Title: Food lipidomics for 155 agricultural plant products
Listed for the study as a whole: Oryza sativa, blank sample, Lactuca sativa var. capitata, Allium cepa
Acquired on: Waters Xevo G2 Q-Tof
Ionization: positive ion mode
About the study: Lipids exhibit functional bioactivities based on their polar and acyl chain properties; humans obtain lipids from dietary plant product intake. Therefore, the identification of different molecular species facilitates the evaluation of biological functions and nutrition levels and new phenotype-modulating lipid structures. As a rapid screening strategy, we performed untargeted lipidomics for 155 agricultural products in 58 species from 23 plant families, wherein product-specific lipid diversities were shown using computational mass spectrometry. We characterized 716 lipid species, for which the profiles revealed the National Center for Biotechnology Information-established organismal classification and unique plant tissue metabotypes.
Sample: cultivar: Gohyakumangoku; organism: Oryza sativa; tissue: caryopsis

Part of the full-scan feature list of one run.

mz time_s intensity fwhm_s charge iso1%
193.146 736 1.2e3 4 - -
190.957 736 1.4e3 2 - -
1030.966 737 8.4e2 5 - -
444.403 737 6.8e2 3 - -
428.374 737 9.4e2 5 - -
183.104 737 8.6e2 3 - -
151.093 737 7.8e2 5 - -
309.223 737 5.9e2 3 - -
900.800 737 6.3e2 1 - -
427.378 738 1.8e3 13 - -
188.960 738 1.4e3 12 - -
103.115 738 1.0e3 7 - -
413.267 738 9.8e2 7 - -
211.097 738 8.9e2 2 - -
167.107 738 8.4e2 3 - -
166.960 738 6.8e2 2 - -
449.340 738 9.1e2 6 - -
255.157 738 7.0e2 2 - -
195.125 739 8.2e2 3 - -
1071.004 739 8.2e2 3 - -
155.110 739 7.2e2 3 - -
309.229 739 6.6e2 4 - -
874.783 739 5.9e2 1 - -
902.788 739 1.2e3 2 - -
229.142 739 6.2e2 2 - -
1070.984 740 1.0e3 3 - -
251.186 740 1.7e3 3 - -
185.117 740 8.0e2 5 - -
193.140 740 7.8e2 2 - -
237.172 741 6.3e2 4 - -
183.102 741 1.1e3 4 - -
478.377 741 6.1e2 2 - -
188.956 741 1.1e3 1 - -
393.284 741 7.2e2 2 - -
267.157 741 7.2e2 2 - -
227.206 741 6.7e2 1 - -
444.395 742 8.0e2 3 - -
239.125 742 6.7e2 2 - -
139.045 742 6.2e2 1 - -
102.091 742 6.3e2 3 - -
229.150 742 6.1e2 3 - -
449.334 742 1.2e3 3 - -
309.233 743 9.2e2 4 - -
101.060 743 9.0e2 4 - -
371.316 743 8.6e2 9 - -
1069.990 743 1.4e3 2 - -
195.124 744 7.6e2 2 - -
329.006 744 6.3e2 2 - -
444.402 744 7.2e2 1 - -
235.154 744 6.9e2 4 - -
441.297 745 1.0e3 2 - -
449.336 745 9.0e2 2 - -
153.086 745 8.1e2 2 - -
902.816 745 6.9e2 3 - -
371.311 746 8.4e2 3 - -
450.346 746 7.6e2 4 - -
449.363 746 6.0e2 2 - -
129.103 746 1.7e3 11 - -
211.133 746 1.1e3 2 - -
229.145 746 7.9e2 2 - -
444.395 746 6.8e2 3 - -
101.060 746 6.6e2 2 - -
169.087 747 1.1e3 14 - -
293.178 747 7.0e2 3 - -
129.107 747 9.4e2 2 - -
338.341 747 6.2e2 1 - -
207.161 747 6.0e2 5 - -
420.318 748 1.6e3 12 - -
183.103 748 9.7e2 4 - -
198.162 748 7.2e2 2 - -
149.026 748 1.6e3 3 - -
188.955 748 9.4e2 1 - -
371.318 749 9.6e2 7 - -
207.157 749 8.3e2 4 - -
874.790 749 6.7e2 2 - -
185.116 749 6.6e2 2 - -
245.134 749 6.3e2 3 - -
171.150 749 1.2e3 12 - -
232.161 749 7.7e2 2 - -
444.391 749 5.9e2 2 - -
444.411 750 7.5e2 4 - -
255.236 750 7.2e2 2 - -
225.116 750 7.2e2 4 - -
227.128 750 1.0e3 2 1 20
151.097 750 9.7e2 15 - -
413.268 750 8.5e2 5 - -
902.821 750 8.1e2 2 - -
102.091 750 1.2e3 1 - -
195.124 750 9.1e2 3 - -
1056.978 750 9.1e2 5 - -
450.336 750 6.4e2 2 - -
139.041 751 6.7e2 3 - -
900.802 751 7.3e2 2 - -
253.143 751 6.3e2 2 - -
428.385 751 5.9e2 5 - -
103.113 752 1.1e3 14 - -
449.341 752 1.2e3 3 - -
235.154 752 8.4e2 1 - -
153.095 752 7.5e2 3 - -
898.763 752 7.0e2 1 - -
190.958 752 1.5e3 7 - -
239.128 752 8.4e2 2 - -
444.396 753 1.0e3 2 - -
115.077 753 6.7e2 2 - -
185.118 753 6.1e2 4 - -
420.308 753 1.2e3 2 - -
413.260 753 1.1e3 7 - -
171.147 753 1.0e3 3 - -
139.044 753 6.7e2 2 - -
137.098 753 6.0e2 4 - -
450.346 754 8.7e2 3 - -
114.095 754 6.0e2 9 - -
902.817 754 5.9e2 1 - -
449.328 755 1.0e3 3 - -
444.404 755 8.3e2 3 - -
195.144 755 6.3e2 2 - -
338.345 755 6.2e2 2 - -
371.311 755 9.2e2 2 - -
171.153 756 9.8e2 3 - -
169.083 756 1.0e3 2 - -
151.093 756 8.7e2 4 - -
139.049 756 7.7e2 3 - -
209.115 756 7.1e2 2 - -
251.183 756 1.6e3 3 - -
1020.979 757 8.1e2 8 - -
400.346 757 5.9e2 3 - -
188.958 757 1.5e3 15 - -
399.351 757 1.4e3 4 - -
399.339 757 1.0e3 5 - -
237.152 757 9.2e2 2 - -
297.237 757 6.1e2 1 - -
1044.988 758 1.8e3 7 1 87
427.375 758 1.7e3 5 - -
246.171 758 9.5e2 2 - -
201.111 758 6.8e2 3 - -
209.121 758 1.1e3 2 - -
129.100 758 1.2e3 2 - -
193.146 759 1.3e3 6 - -
205.084 759 6.7e2 2 - -
114.092 759 6.1e2 1 - -
413.271 760 9.8e2 5 - -
157.087 760 7.0e2 6 - -
199.163 760 6.5e2 2 - -
441.296 760 6.2e2 4 - -
309.223 760 9.4e2 2 - -
111.092 760 6.7e2 3 - -
235.157 760 6.7e2 2 - -
135.106 760 6.4e2 2 - -
244.154 761 6.8e2 5 - -
338.339 761 6.7e2 2 - -
195.125 761 8.8e2 3 - -
207.159 761 8.8e2 4 - -
255.158 761 7.8e2 4 - -
213.114 761 6.8e2 10 - -
171.149 761 1.5e3 8 - -
399.345 761 9.1e2 5 1 37
183.104 762 9.4e2 5 - -
197.116 762 6.4e2 2 - -
171.103 762 8.6e2 3 - -
1046.001 762 8.4e2 2 1 71
399.350 762 1.2e3 3 - -
205.086 763 6.8e2 2 - -
441.302 763 6.4e2 3 - -
1018.965 763 6.0e2 3 - -
427.377 763 1.0e3 2 - -
260.150 763 5.9e2 1 - -
371.313 763 7.3e2 2 - -
213.111 763 5.9e2 3 - -
188.962 764 1.5e3 7 - -
139.044 764 8.3e2 2 - -
155.107 764 6.0e2 7 - -
261.145 764 6.3e2 3 - -
209.074 765 8.5e2 2 - -
420.325 765 9.8e2 4 - -
223.099 765 7.4e2 2 - -
255.161 765 7.2e2 2 - -
195.125 765 6.7e2 4 - -
211.092 765 6.2e2 3 - -
392.279 765 1.5e3 3 - -
129.098 765 1.2e3 3 - -
193.143 765 1.1e3 2 - -
237.173 765 6.6e2 4 - -
251.187 766 1.4e3 5 - -
201.111 766 9.1e2 2 - -
188.950 766 8.4e2 3 - -
427.369 766 1.3e3 3 - -
151.097 766 8.7e2 6 - -
716.529 766 7.3e2 3 - -
253.141 766 6.6e2 5 - -
190.960 767 1.3e3 9 - -
114.094 767 6.5e2 7 - -
155.104 768 1.3e3 2 - -
183.105 768 9.6e2 5 - -
171.131 768 9.0e2 1 - -
239.125 768 7.4e2 2 - -
157.088 768 7.2e2 2 - -
201.109 768 1.1e3 2 - -
269.138 768 1.2e3 2 - -
227.127 768 1.4e3 2 - -
101.061 768 1.0e3 1 - -
